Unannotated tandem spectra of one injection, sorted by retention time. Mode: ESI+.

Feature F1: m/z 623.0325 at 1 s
mz  I
623.0317  100
540.0035  91
477.9856  33
558.0146  28
393.9622  21
475.9891  20
455.9825  15
415.9665  13
413.9715  12
541.0064  11
331.9427  10
351.9503  8
289.9307  6
457.9784  5

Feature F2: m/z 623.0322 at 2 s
mz  I
623.0317  100
540.0034  84
477.9856  33
558.0153  27
393.9615  19
475.9900  17
455.9825  16
413.9703  12
331.9426  10
415.9659  10
541.0062  9
351.9504  7
289.9305  6
457.9808  5

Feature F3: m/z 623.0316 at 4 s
mz  I
623.0320  100
540.0039  84
477.9850  33
558.0154  25
393.9644  18
475.9890  18
455.9812  17
415.9666  12
413.9706  11
331.9433  10
541.0073  9
289.9300  6
351.9500  6
457.9793  5

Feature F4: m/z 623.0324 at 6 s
mz  I
623.0317  100
540.0039  86
477.9846  34
558.0154  27
393.9627  19
475.9899  19
455.9817  15
413.9704  12
415.9666  11
331.9428  10
541.0070  9
351.9496  7
289.9302  5
457.9796  5

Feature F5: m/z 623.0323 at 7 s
mz  I
623.0313  100
540.0037  89
477.9848  37
558.0146  30
393.9628  22
475.9893  19
455.9823  17
413.9702  12
415.9663  12
541.0057  11
331.9438  11
351.9504  8
289.9309  7
457.9783  6

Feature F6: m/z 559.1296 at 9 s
mz  I
559.1307  100
325.9132  5
337.7990  5

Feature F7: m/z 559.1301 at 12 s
mz  I
559.1301  100
484.1385  5

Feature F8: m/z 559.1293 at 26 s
mz  I
559.1282  100
423.4761  5

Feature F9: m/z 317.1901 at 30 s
mz  I
119.0560  100
162.9510  82
133.0758  60
147.0908  48
105.0390  47
107.0554  45
159.0943  45
171.0942  43
131.0567  42
161.0741  38
93.0369  33
95.0566  32
180.9613  31
173.1079  31

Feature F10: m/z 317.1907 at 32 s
mz  I
180.9602  100
105.0388  97
145.0748  78
173.1077  78
157.0763  77
119.0573  69
162.9489  61
131.0579  55
175.0900  54
155.0632  49
271.0929  49
133.0743  47
143.0594  45
91.0210  44

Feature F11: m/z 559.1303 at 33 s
mz  I
559.1292  100
531.8654  5
224.0492  5

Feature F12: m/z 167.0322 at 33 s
mz  I
150.9994  100
132.9858  62
84.9254  22
151.9999  17
73.0105  15
74.9908  14
114.9727  14
132.9359  14
149.0181  13
150.9496  12
114.9222  10
129.9917  7
133.9862  6
167.0352  6

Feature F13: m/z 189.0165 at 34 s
mz  I
169.0119  100
150.9987  94
132.9864  57
149.0195  30
170.0117  21
167.0329  17
152.0000  9
114.9212  8
133.9843  7
171.0062  7
168.9600  6
73.0109  5
152.9965  5
114.9741  4

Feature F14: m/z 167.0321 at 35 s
mz  I
150.9985  100
132.9862  59
84.9256  44
152.0014  20
149.0180  11
74.9916  10
114.9717  9
167.0302  6
114.9215  5
124.0613  4
133.9904  4
73.0104  4
102.9377  3
91.0245  3

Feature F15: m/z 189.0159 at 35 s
mz  I
169.0115  100
150.9996  82
132.9867  52
149.0188  28
167.0326  25
151.9983  7
171.0123  7
170.0121  6
74.9907  5
114.9740  4
132.9365  3
150.0199  3
114.9241  3
73.0093  2

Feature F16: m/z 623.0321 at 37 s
mz  I
623.0308  100
540.0036  84
477.9843  31
558.0140  28
393.9627  19
455.9819  18
475.9887  17
413.9702  12
415.9668  11
541.0056  10
331.9427  7
289.9305  7
351.9514  6
457.9778  4

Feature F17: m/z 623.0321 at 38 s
mz  I
623.0312  100
540.0034  91
477.9857  35
558.0145  33
393.9628  24
475.9897  19
455.9825  17
413.9697  12
541.0077  12
415.9651  11
331.9422  10
351.9512  7
457.9791  6
353.9462  6

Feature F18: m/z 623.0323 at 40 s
mz  I
623.0316  100
540.0035  91
477.9849  36
558.0146  30
393.9624  21
455.9814  18
475.9887  18
415.9664  12
413.9695  11
331.9429  11
541.0085  10
351.9510  9
457.9784  6
289.9305  6

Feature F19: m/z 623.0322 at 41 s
mz  I
623.0311  100
540.0042  90
477.9845  34
558.0143  31
475.9898  20
393.9632  18
455.9834  17
413.9700  12
415.9657  12
331.9426  12
541.0070  9
351.9503  7
289.9292  7
457.9796  6

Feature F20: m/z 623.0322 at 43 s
mz  I
623.0319  100
540.0038  91
477.9849  35
558.0157  29
393.9623  20
475.9900  20
455.9816  15
415.9661  12
413.9705  12
541.0069  11
331.9435  8
351.9501  7
457.9783  6
289.9299  5

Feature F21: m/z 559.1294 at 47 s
mz  I
559.1302  100
557.2510  9
250.9208  6
409.0616  5
424.8981  5
220.9171  5
435.4680  5
223.1160  4
145.0812  4

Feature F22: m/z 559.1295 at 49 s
mz  I
559.1299  100
419.0335  5
341.1966  4
388.8305  4
216.9029  4

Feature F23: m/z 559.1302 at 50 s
mz  I
559.1282  100
220.9163  6
240.1110  6
288.9088  6
366.0197  5
400.8492  4

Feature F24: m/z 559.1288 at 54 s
mz  I
559.1309  100
387.3184  5
333.1750  5
557.1573  4

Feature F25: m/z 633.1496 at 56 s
mz  I
633.1512  100
525.1346  7
337.1566  6
367.9293  5
622.0206  5
360.8575  5

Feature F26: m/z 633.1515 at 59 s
mz  I
633.1495  100
265.1369  5
622.0195  5

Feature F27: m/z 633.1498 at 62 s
mz  I
633.1517  100
603.7579  8
597.2826  5
622.0216  5
356.0600  5
402.9276  5
385.1935  4
467.8083  4

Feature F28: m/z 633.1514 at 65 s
mz  I
633.1503  100
462.8572  4
480.8503  4
631.1751  4
498.8213  4

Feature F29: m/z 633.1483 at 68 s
mz  I
633.1515  100
449.8380  5
504.4823  4
622.0247  4

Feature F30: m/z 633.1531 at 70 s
mz  I
633.1509  100
622.0182  5

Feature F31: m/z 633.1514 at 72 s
mz  I
633.1505  100
622.0210  9
466.9482  5
143.9804  4
268.0049  4
417.8235  4
495.0592  4

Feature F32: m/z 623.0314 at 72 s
mz  I
623.0322  100
540.0040  92
558.0149  32
477.9853  31
393.9630  22
475.9888  21
455.9828  19
415.9656  13
413.9699  12
541.0077  10
331.9412  10
351.9490  7
457.9770  6
289.9293  5

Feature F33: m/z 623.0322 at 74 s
mz  I
623.0328  100
540.0036  88
477.9848  34
558.0153  29
393.9631  20
475.9897  18
455.9828  17
415.9668  11
413.9706  11
331.9429  11
541.0077  9
351.9508  8
289.9300  7
457.9772  5

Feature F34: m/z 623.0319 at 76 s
mz  I
623.0324  100
540.0040  81
477.9852  34
558.0162  25
475.9895  19
393.9635  18
455.9827  16
413.9701  11
415.9667  11
541.0052  10
331.9429  9
351.9521  6
457.9785  6
289.9300  6

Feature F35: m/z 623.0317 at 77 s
mz  I
623.0314  100
540.0038  90
477.9851  33
558.0151  29
393.9639  19
475.9898  18
455.9824  17
541.0067  11
415.9650  11
331.9435  11
413.9700  11
351.9500  8
289.9314  5
478.9822  5

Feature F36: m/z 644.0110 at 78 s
mz  I
644.0076  100
602.0222  16
603.0287  7
622.0183  7
497.4343  6

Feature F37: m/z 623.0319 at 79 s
mz  I
623.0316  100
540.0038  90
477.9846  33
558.0147  31
393.9634  19
475.9889  19
455.9801  16
413.9697  12
415.9647  11
541.0048  10
331.9423  9
351.9507  8
289.9300  7
457.9797  5

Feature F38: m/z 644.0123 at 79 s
mz  I
644.0089  100
602.0237  26
622.0247  8
327.4865  6

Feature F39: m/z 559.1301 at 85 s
mz  I
559.1285  100
312.9062  5
445.4749  4
357.0614  4
196.9639  4
360.9125  4
188.8924  4
197.0306  4

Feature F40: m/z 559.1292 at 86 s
mz  I
559.1286  100
469.1360  6
402.9268  5
358.0572  4
136.9487  4

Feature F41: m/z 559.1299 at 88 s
mz  I
559.1300  100
220.9156  5
392.8036  5
300.9166  5
312.9040  5

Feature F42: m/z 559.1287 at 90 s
mz  I
559.1282  100
162.9483  4
220.9160  4
360.8294  4

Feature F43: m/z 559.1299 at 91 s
mz  I
559.1303  100
286.9401  4
297.0752  4

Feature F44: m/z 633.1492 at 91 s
mz  I
633.1507  100
468.9243  5

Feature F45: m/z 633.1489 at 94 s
mz  I
633.1489  100
378.8599  5
418.7734  5

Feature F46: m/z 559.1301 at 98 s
mz  I
559.1287  100
557.3628  53
499.3221  22
500.3215  5
423.1772  4

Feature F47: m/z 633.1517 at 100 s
mz  I
633.1487  100
337.1599  8
514.9147  5
631.1669  5

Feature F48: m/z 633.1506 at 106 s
mz  I
633.1494  100
631.1611  7
420.7705  6
378.7981  6
538.9758  5
449.4610  4
84.0117  4
521.8456  4

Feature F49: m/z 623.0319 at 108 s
mz  I
623.0319  100
540.0040  91
477.9854  34
558.0153  30
393.9643  19
475.9904  19
455.9828  17
413.9698  13
331.9425  11
415.9657  10
541.0065  9
351.9507  9
457.9776  7
289.9299  6

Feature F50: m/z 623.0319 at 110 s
mz  I
623.0319  100
540.0039  78
477.9845  32
558.0161  29
475.9897  20
393.9631  17
455.9819  17
413.9699  12
415.9673  11
331.9430  10
541.0066  10
351.9509  8
457.9797  6
289.9305  5

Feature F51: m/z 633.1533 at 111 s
mz  I
633.1496  100
622.0280  5
468.8264  4

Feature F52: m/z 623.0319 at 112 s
mz  I
623.0317  100
540.0042  82
477.9860  30
558.0148  26
393.9637  19
475.9891  18
455.9840  16
413.9701  12
331.9425  10
415.9673  10
541.0071  8
351.9510  6
289.9301  6
457.9755  5

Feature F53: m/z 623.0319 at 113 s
mz  I
623.0318  100
540.0035  91
477.9850  35
558.0151  32
475.9897  19
393.9629  19
455.9827  16
413.9715  12
415.9665  12
331.9436  11
541.0071  10
351.9504  6
457.9799  6
289.9314  5

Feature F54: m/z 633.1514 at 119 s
mz  I
633.1505  100
451.2709  5
459.1869  5
485.5036  5

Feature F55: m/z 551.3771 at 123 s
mz  I
223.1504  100
183.1160  93
181.0636  53
129.0263  45
147.0910  42
155.0450  42
107.0548  40
123.0513  33
95.0164  30
135.0905  29
157.0616  26
155.0816  25
121.0734  24
187.0766  23

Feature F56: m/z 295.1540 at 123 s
mz  I
174.0683  100
165.0624  93
194.0858  70
145.0447  48
154.0494  47
156.0551  32
185.0783  23
136.0369  19
248.1384  18
176.0719  14
203.0918  13
239.1313  12
207.0936  12
235.1279  11

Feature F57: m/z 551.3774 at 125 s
mz  I
223.1513  100
183.1162  81
129.0276  57
181.0636  51
147.0917  41
165.1029  38
107.0543  36
121.0723  33
169.0629  33
95.0166  32
125.0688  31
155.0829  31
155.0452  30
133.0753  29

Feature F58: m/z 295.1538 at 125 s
mz  I
165.0628  100
174.0677  87
145.0439  60
194.0853  57
154.0500  43
207.0964  30
185.0795  21
156.0551  20
216.0973  18
248.1357  15
226.1222  15
214.8969  14
222.1197  14
127.0315  13

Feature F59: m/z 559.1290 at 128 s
mz  I
559.1307  100
188.8943  5

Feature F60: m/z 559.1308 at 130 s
mz  I
559.1302  100
376.9370  6
180.9642  5

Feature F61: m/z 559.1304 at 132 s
mz  I
559.1295  100
162.9512  10
375.9012  5

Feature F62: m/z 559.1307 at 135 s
mz  I
559.1283  100
306.8693  5
265.0759  5
300.9026  4

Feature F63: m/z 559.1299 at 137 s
mz  I
559.1305  100
288.9147  4
345.9591  4

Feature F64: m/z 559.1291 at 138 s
mz  I
559.1310  100
186.9239  6
338.9039  5
404.9932  5
337.1588  4

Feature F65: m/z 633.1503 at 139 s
mz  I
633.1498  100
631.3633  6
419.8317  6
561.1003  5

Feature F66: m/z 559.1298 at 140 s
mz  I
559.1299  100
373.8724  4
420.8867  4
373.1575  4
288.9109  4
316.9680  4

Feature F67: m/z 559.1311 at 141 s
mz  I
559.1302  100
78.9862  7
288.8991  5
162.8938  5
418.9456  5
355.3416  4
422.8845  4

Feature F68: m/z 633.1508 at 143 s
mz  I
633.1528  100
631.1730  7
622.0285  5
452.4042  4

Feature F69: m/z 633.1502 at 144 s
mz  I
633.1494  100
631.1696  6
622.0142  5
406.8318  4
427.8367  4

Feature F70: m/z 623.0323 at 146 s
mz  I
623.0317  100
540.0038  79
477.9847  34
558.0156  26
475.9894  18
393.9624  17
455.9827  15
413.9694  11
415.9659  11
331.9441  10
541.0068  9
351.9501  8
289.9292  6
457.9806  5

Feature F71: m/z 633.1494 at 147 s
mz  I
633.1515  100
454.8521  6
631.1690  5
480.8836  4

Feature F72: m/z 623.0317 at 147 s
mz  I
623.0313  100
540.0040  87
477.9850  32
558.0146  29
393.9632  20
475.9896  18
455.9816  16
413.9701  14
415.9651  11
331.9430  9
541.0058  9
351.9521  7
289.9290  7
457.9794  6

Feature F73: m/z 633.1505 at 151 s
mz  I
633.1500  100
631.4005  36
622.0256  15
257.0947  8
162.9521  7
243.0744  7
390.8109  5
353.0316  5
527.3030  5

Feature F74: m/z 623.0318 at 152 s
mz  I
623.0316  100
540.0043  83
477.9850  32
558.0158  26
393.9621  17
475.9892  17
455.9818  16
413.9706  11
415.9670  11
331.9432  9
541.0062  8
351.9498  7
289.9300  6
457.9785  6

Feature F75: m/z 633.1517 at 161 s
mz  I
633.1512  100
631.4000  7
498.8550  4
157.0574  4
622.0311  4

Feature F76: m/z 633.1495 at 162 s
mz  I
633.1502  100
622.0183  5
450.8204  4
631.4199  4

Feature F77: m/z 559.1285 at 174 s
mz  I
559.1309  100
557.2904  16
495.3273  8
557.3638  6
455.7702  4
198.9172  4
288.9039  4
539.3169  4
154.9572  4
280.1107  4
225.0281  3

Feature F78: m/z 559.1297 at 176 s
mz  I
559.1280  100
557.3049  8
162.9457  6
376.1173  6
397.1299  6

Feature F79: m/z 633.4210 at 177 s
mz  I
223.1511  100
249.1699  38
123.0521  38
129.0617  25
183.1164  24
95.0158  21
133.0738  21
112.9947  20
145.0757  18
161.1091  17
167.0490  17
201.1450  16
243.1174  16
225.0971  16

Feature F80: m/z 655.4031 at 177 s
mz  I
655.4041  100
499.3180  19
500.3249  8
622.0191  2

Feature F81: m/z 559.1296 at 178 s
mz  I
559.1274  100
223.1496  6
446.9641  5
430.1620  5
136.9481  4
310.8712  4
556.3406  4

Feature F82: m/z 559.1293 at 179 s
mz  I
559.1271  100
214.9011  7
223.1544  6
438.8983  6
136.9451  5
522.3170  5

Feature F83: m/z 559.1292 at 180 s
mz  I
559.1295  100
158.9406  6
488.9683  6
180.9646  5
381.3748  5
220.9163  5

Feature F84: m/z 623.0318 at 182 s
mz  I
623.0319  100
540.0036  81
477.9848  31
558.0153  24
475.9900  16
455.9823  15
393.9640  14
331.9433  10
415.9654  9
541.0070  9
413.9704  8
351.9502  6
289.9290  4
457.9774  4

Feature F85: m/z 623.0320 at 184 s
mz  I
623.0317  100
540.0034  76
477.9856  29
558.0153  23
475.9900  16
393.9621  15
455.9821  14
415.9657  10
413.9711  10
541.0062  8
331.9422  8
351.9509  5
289.9309  4
457.9769  4

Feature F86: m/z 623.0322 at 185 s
mz  I
623.0320  100
540.0035  84
477.9842  30
558.0162  28
475.9904  16
393.9620  15
455.9822  14
331.9425  10
413.9703  9
541.0076  9
415.9655  9
457.9781  6
351.9506  5
353.9438  4

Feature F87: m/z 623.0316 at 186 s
mz  I
623.0325  100
540.0034  83
477.9844  34
558.0148  28
393.9630  19
475.9897  19
455.9823  17
415.9662  14
413.9699  12
331.9426  10
541.0066  9
351.9501  8
457.9803  6
289.9300  5

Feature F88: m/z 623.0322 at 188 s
mz  I
623.0316  100
540.0035  90
477.9855  35
558.0146  31
475.9898  20
393.9629  18
455.9825  17
415.9655  15
331.9424  13
413.9687  13
541.0071  12
351.9510  8
289.9310  7
457.9787  5

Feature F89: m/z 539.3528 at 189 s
mz  I
539.3513  100
355.0639  14
299.0458  10
285.9972  8
537.3199  8
285.0000  8
214.8950  7
225.0223  7
372.8776  6
397.2246  6
224.0468  6
266.9832  6
154.9621  5
331.2111  5

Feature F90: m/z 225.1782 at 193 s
mz  I
208.9932  100
190.9804  91
207.0134  53
225.1778  50
83.0505  36
84.9261  29
191.9789  28
143.0940  26
209.9968  20
169.0131  16
214.9673  16
208.0144  15
210.9874  14
150.9978  12

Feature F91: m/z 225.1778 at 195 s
mz  I
190.9789  100
208.9910  98
207.0134  66
84.9253  45
83.0518  39
196.9547  35
208.0144  24
209.9930  24
169.0151  24
208.9461  18
192.9802  18
176.9594  17
191.9792  17
162.9532  17

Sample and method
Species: Rivulariaceae (cyanobacteria)
Instrument: maXis
Run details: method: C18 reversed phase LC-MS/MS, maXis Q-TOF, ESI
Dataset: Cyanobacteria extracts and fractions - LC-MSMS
